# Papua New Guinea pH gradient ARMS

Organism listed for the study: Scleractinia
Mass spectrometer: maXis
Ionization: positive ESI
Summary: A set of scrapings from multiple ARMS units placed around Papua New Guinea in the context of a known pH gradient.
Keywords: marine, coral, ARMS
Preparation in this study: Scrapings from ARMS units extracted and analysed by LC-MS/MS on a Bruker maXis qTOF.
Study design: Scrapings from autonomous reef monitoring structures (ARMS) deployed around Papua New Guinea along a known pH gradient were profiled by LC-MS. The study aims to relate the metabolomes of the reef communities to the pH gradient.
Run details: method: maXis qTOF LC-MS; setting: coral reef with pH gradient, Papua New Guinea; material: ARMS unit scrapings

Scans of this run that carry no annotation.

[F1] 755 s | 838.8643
[431.062: 100 / 363.051: 69 / 227.028: 52 / 499.076: 30 / 567.084: 17 / 364.050: 15 / 295.040: 12 / 159.017: 11 / 432.069: 8 / 703.102: 8 / 635.095: 8 / 228.033: 7 / 771.095: 7 / 500.060: 4 / 393.137: 4 / 280.079: 4 / 136.153: 4 / 216.993: 4 / 175.180: 4 / 245.051: 4 / 453.333: 4 / 501.076: 4]

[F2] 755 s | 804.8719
[227.027: 100 / 703.114: 51 / 363.047: 47 / 159.018: 40 / 771.105: 38 / 295.039: 35 / 499.065: 34 / 431.060: 30 / 635.109: 21 / 301.321: 15 / 597.457: 15 / 474.069: 14 / 437.292: 14 / 601.385: 14 / 402.067: 14 / 568.118: 14 / 437.500: 13 / 705.115: 13 / 773.098: 13 / 495.300: 13 / 601.034: 13 / 606.664: 12]

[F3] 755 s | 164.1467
[135.150: 100 / 134.142: 96 / 149.167: 50 / 136.155: 41 / 148.164: 35 / 120.121: 24 / 150.172: 15 / 121.128: 14 / 104.084: 12 / 94.105: 10 / 136.118: 10 / 133.124: 9 / 146.148: 9 / 76.891: 5]

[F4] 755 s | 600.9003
[227.027: 100 / 363.050: 55 / 431.060: 32 / 295.035: 19 / 499.069: 11 / 295.079: 10 / 568.085: 9 / 365.048: 8 / 597.803: 8 / 364.046: 7 / 569.095: 7 / 229.049: 7 / 467.354: 7 / 159.017: 7 / 228.037: 7 / 500.090: 7 / 329.009: 7 / 361.284: 7 / 491.101: 7 / 218.986: 7 / 326.321: 7 / 516.096: 7]

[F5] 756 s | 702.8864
[227.027: 100 / 363.052: 26 / 159.016: 19 / 431.062: 18 / 295.037: 11 / 228.029: 6 / 364.056: 4 / 499.075: 3 / 365.058: 3 / 432.065: 3 / 160.017: 3 / 567.084: 2 / 266.070: 2 / 500.067: 2 / 637.783: 2 / 363.390: 2 / 296.053: 2 / 574.078: 2 / 216.999: 2 / 193.034: 2 / 297.034: 2 / 381.066: 2]

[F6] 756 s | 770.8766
[227.028: 100 / 363.048: 52 / 431.062: 34 / 295.038: 16 / 364.048: 12 / 567.084: 11 / 228.035: 11 / 159.017: 8 / 499.078: 6 / 432.072: 6 / 703.115: 4 / 635.095: 4 / 437.333: 3 / 365.050: 3 / 167.063: 3 / 369.024: 3 / 156.997: 3 / 150.182: 3 / 91.007: 3 / 229.035: 3 / 431.144: 3 / 351.846: 3]

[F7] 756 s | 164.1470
[135.150: 100 / 134.140: 88 / 136.153: 38 / 148.160: 37 / 121.127: 32 / 149.175: 24 / 120.123: 19 / 106.103: 13 / 94.109: 10 / 146.140: 9 / 108.117: 9 / 138.139: 9 / 91.083: 9 / 95.108: 8 / 147.153: 8 / 107.107: 8 / 121.146: 8 / 115.095: 7 / 91.029: 5]

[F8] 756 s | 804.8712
[227.028: 100 / 431.060: 80 / 499.078: 39 / 159.015: 27 / 295.043: 26 / 567.079: 24 / 363.054: 23 / 703.102: 22 / 334.057: 20 / 228.028: 20 / 771.119: 19 / 568.080: 18 / 635.106: 15 / 282.034: 14 / 609.083: 14 / 692.758: 14 / 136.153: 14 / 380.049: 14 / 635.049: 14 / 641.347: 14 / 696.698: 14 / 802.038: 14]

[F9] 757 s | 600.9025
[227.028: 100 / 159.018: 30 / 431.065: 25 / 363.049: 23 / 499.067: 17 / 296.038: 13 / 432.043: 8 / 589.098: 6 / 337.029: 6 / 229.027: 6 / 327.008: 6 / 295.026: 6 / 365.050: 6 / 432.096: 6 / 467.310: 5 / 598.387: 5 / 228.026: 5 / 297.093: 5 / 379.021: 4 / 567.096: 4 / 201.021: 4 / 500.074: 4]

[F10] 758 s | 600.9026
[227.026: 100 / 363.046: 44 / 159.016: 43 / 431.060: 33 / 295.037: 12 / 432.068: 12 / 228.031: 12 / 568.091: 9 / 421.030: 8 / 365.050: 8 / 161.025: 8 / 431.011: 7 / 499.071: 7 / 327.119: 6 / 363.970: 6 / 521.485: 6 / 559.757: 6 / 570.967: 6 / 594.856: 6 / 599.111: 6 / 327.007: 6 / 436.030: 6]

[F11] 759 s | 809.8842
[227.027: 100 / 363.047: 67 / 431.055: 59 / 150.177: 43 / 473.056: 40 / 402.069: 39 / 266.054: 29 / 405.047: 25 / 470.086: 22 / 567.080: 22 / 379.036: 19 / 334.059: 18 / 609.088: 18 / 717.071: 18 / 340.384: 17 / 398.434: 17 / 708.436: 17 / 516.066: 16 / 231.008: 16 / 337.039: 16 / 499.068: 16 / 601.066: 16]

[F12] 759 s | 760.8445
[227.029: 100 / 216.996: 47 / 694.815: 43 / 353.019: 37 / 295.033: 37 / 693.817: 36 / 363.051: 29 / 757.888: 27 / 292.097: 26 / 337.037: 25 / 421.027: 23 / 228.034: 21 / 353.104: 21 / 337.079: 20 / 244.023: 20 / 402.080: 18 / 606.142: 18 / 412.433: 18 / 159.014: 18 / 595.593: 18 / 201.021: 17 / 503.046: 17]

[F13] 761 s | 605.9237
[201.020: 100 / 266.053: 75 / 337.046: 27 / 159.018: 21 / 295.032: 20 / 227.024: 18 / 566.626: 18 / 227.053: 16 / 243.011: 14 / 130.029: 13 / 282.038: 13 / 328.330: 13 / 336.342: 13 / 299.020: 12 / 198.044: 11 / 355.191: 11 / 391.287: 11 / 603.720: 11 / 265.036: 11 / 333.305: 11 / 503.025: 11 / 564.664: 11]

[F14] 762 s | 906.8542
[431.063: 100 / 363.053: 64 / 227.030: 53 / 499.077: 49 / 567.087: 35 / 635.102: 20 / 295.048: 13 / 500.074: 11 / 364.053: 10 / 568.095: 10 / 159.018: 9 / 432.061: 9 / 703.113: 7 / 685.312: 6 / 639.342: 6 / 363.108: 6 / 402.070: 6 / 433.067: 6 / 878.151: 6 / 668.708: 5 / 889.086: 5 / 635.181: 5]

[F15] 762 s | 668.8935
[227.029: 100 / 431.067: 80 / 635.092: 54 / 363.052: 53 / 567.092: 36 / 295.038: 30 / 499.078: 25 / 159.020: 24 / 228.032: 22 / 363.104: 18 / 149.073: 16 / 500.072: 13 / 364.048: 13 / 243.003: 13 / 466.372: 12 / 473.076: 12 / 568.122: 11 / 576.073: 11 / 271.065: 11 / 295.258: 10 / 569.085: 10 / 229.044: 10]

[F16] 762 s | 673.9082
[266.051: 100 / 201.020: 85 / 227.028: 83 / 337.043: 52 / 149.071: 31 / 159.019: 27 / 405.058: 26 / 130.032: 26 / 227.058: 20 / 295.037: 18 / 379.070: 18 / 608.729: 17 / 271.063: 17 / 482.111: 17 / 334.074: 16 / 601.555: 15 / 584.079: 14 / 614.765: 14 / 267.056: 14 / 244.028: 14 / 393.427: 14 / 421.040: 14]

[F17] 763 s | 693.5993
[227.027: 100 / 216.996: 45 / 159.020: 42 / 355.007: 41 / 363.052: 30 / 431.066: 24 / 519.059: 24 / 321.136: 23 / 202.028: 22 / 218.991: 22 / 327.333: 21 / 407.053: 21 / 353.020: 20 / 442.462: 20 / 91.011: 20 / 295.040: 20 / 516.075: 20 / 543.049: 19 / 692.002: 19 / 201.022: 18 / 451.277: 17 / 266.054: 17]

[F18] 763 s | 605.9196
[201.018: 100 / 266.053: 80 / 227.028: 53 / 130.034: 35 / 267.099: 23 / 429.313: 23 / 228.030: 20 / 328.339: 20 / 253.040: 19 / 159.020: 18 / 160.020: 18 / 360.363: 18 / 243.008: 17 / 269.048: 17 / 448.061: 17 / 133.036: 17 / 332.006: 16 / 363.715: 16 / 249.195: 16 / 288.038: 15 / 603.743: 15 / 219.001: 14]

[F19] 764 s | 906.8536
[431.062: 100 / 363.051: 72 / 227.028: 62 / 499.072: 61 / 635.099: 33 / 567.080: 28 / 295.039: 24 / 432.064: 19 / 771.112: 11 / 500.070: 11 / 364.057: 11 / 159.017: 10 / 636.098: 9 / 569.077: 8 / 431.135: 8 / 296.051: 8 / 235.212: 7 / 904.041: 7 / 706.146: 7 / 499.141: 7 / 703.105: 6 / 550.387: 6]

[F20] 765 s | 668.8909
[227.029: 100 / 431.064: 66 / 499.076: 43 / 295.032: 42 / 567.085: 31 / 363.052: 30 / 159.016: 18 / 149.071: 16 / 91.009: 12 / 635.106: 12 / 191.097: 11 / 327.015: 11 / 494.295: 11 / 500.074: 10 / 473.056: 10 / 465.378: 10 / 467.074: 10 / 665.778: 9 / 310.084: 9 / 216.999: 9 / 252.204: 9 / 298.044: 9]

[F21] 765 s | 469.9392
[130.032: 100 / 249.247: 22 / 217.113: 20 / 133.026: 17 / 201.202: 17 / 201.025: 17 / 227.031: 16 / 209.169: 15 / 159.012: 15 / 106.984: 15 / 266.068: 15 / 198.038: 14 / 355.301: 14 / 301.314: 14 / 200.779: 13 / 148.048: 13 / 293.229: 12 / 199.043: 12 / 239.025: 10 / 363.072: 5]

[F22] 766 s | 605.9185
[266.051: 100 / 227.029: 92 / 201.020: 52 / 130.032: 50 / 566.646: 39 / 159.019: 33 / 300.125: 22 / 503.054: 22 / 151.179: 21 / 603.538: 21 / 363.043: 20 / 455.414: 20 / 142.110: 18 / 236.197: 18 / 347.400: 18 / 337.041: 18 / 243.006: 17 / 198.041: 17 / 437.261: 17 / 263.212: 16 / 269.054: 16 / 431.060: 16]

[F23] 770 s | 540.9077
[201.020: 100 / 227.027: 50 / 266.054: 39 / 130.032: 32 / 159.016: 29 / 198.041: 28 / 538.780: 22 / 295.034: 20 / 179.163: 20 / 521.781: 17 / 108.003: 17 / 242.979: 16 / 267.058: 16 / 353.344: 15 / 361.438: 14 / 405.049: 14 / 520.776: 14 / 240.044: 14 / 409.375: 14 / 463.441: 14 / 352.992: 11 / 521.749: 11]

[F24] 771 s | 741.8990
[227.028: 100 / 266.049: 45 / 201.021: 33 / 337.042: 30 / 405.051: 29 / 159.017: 24 / 431.059: 22 / 363.052: 22 / 470.078: 20 / 675.834: 20 / 295.034: 20 / 312.035: 15 / 402.064: 15 / 242.994: 15 / 228.034: 13 / 572.409: 13 / 720.081: 13 / 334.062: 12 / 635.116: 12 / 671.866: 12 / 441.099: 11 / 265.019: 11]

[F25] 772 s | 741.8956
[227.025: 100 / 337.043: 73 / 266.050: 67 / 159.016: 41 / 405.055: 34 / 269.024: 30 / 421.029: 28 / 363.053: 23 / 431.053: 23 / 402.074: 21 / 266.092: 20 / 471.090: 19 / 336.067: 18 / 130.035: 17 / 201.014: 17 / 406.087: 17 / 150.179: 17 / 334.068: 16 / 403.080: 16 / 440.029: 15 / 514.097: 15 / 625.037: 15]

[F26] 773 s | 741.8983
[227.026: 100 / 266.051: 61 / 337.043: 41 / 363.042: 31 / 159.014: 31 / 228.031: 22 / 402.080: 21 / 403.187: 16 / 432.056: 15 / 470.126: 15 / 405.115: 14 / 201.017: 13 / 405.049: 13 / 174.993: 13 / 515.044: 13 / 147.091: 12 / 661.067: 12 / 329.321: 12 / 433.062: 12 / 737.607: 12 / 741.902: 12 / 235.210: 12]

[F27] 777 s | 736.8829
[227.026: 100 / 431.060: 64 / 363.048: 54 / 499.069: 31 / 567.077: 29 / 703.098: 21 / 295.041: 20 / 635.094: 20 / 159.017: 17 / 433.070: 12 / 367.034: 12 / 258.981: 11 / 583.050: 10 / 229.027: 9 / 501.066: 9 / 228.043: 9 / 432.061: 9 / 567.173: 9 / 631.064: 9 / 402.062: 8 / 221.158: 8 / 522.745: 8]

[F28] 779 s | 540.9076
[201.020: 100 / 227.026: 43 / 130.031: 34 / 153.142: 22 / 179.045: 22 / 159.019: 21 / 218.117: 20 / 135.046: 19 / 133.028: 18 / 240.045: 18 / 242.753: 17 / 176.016: 16 / 131.036: 16 / 405.057: 16 / 498.409: 15 / 243.010: 15 / 202.024: 14 / 263.252: 14 / 311.030: 14 / 175.014: 13 / 235.171: 13 / 309.263: 13]

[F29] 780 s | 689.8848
[363.051: 100 / 227.026: 72 / 421.032: 49 / 431.064: 49 / 337.043: 45 / 541.072: 42 / 159.017: 37 / 609.083: 33 / 687.829: 31 / 363.080: 30 / 547.017: 30 / 686.880: 29 / 353.021: 26 / 471.119: 23 / 499.089: 23 / 677.127: 23 / 489.039: 22 / 607.053: 22 / 405.053: 21 / 402.075: 21 / 350.072: 21 / 470.078: 20]

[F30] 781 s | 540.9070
[201.020: 100 / 202.025: 23 / 266.056: 22 / 130.039: 14 / 284.038: 14 / 539.020: 14 / 159.021: 14 / 177.152: 14 / 353.024: 13 / 538.808: 12 / 108.006: 12 / 198.040: 12 / 462.458: 12 / 500.432: 12 / 244.028: 11 / 442.131: 11 / 106.986: 10 / 141.006: 10 / 174.997: 10 / 407.370: 10 / 132.037: 9 / 227.030: 9]
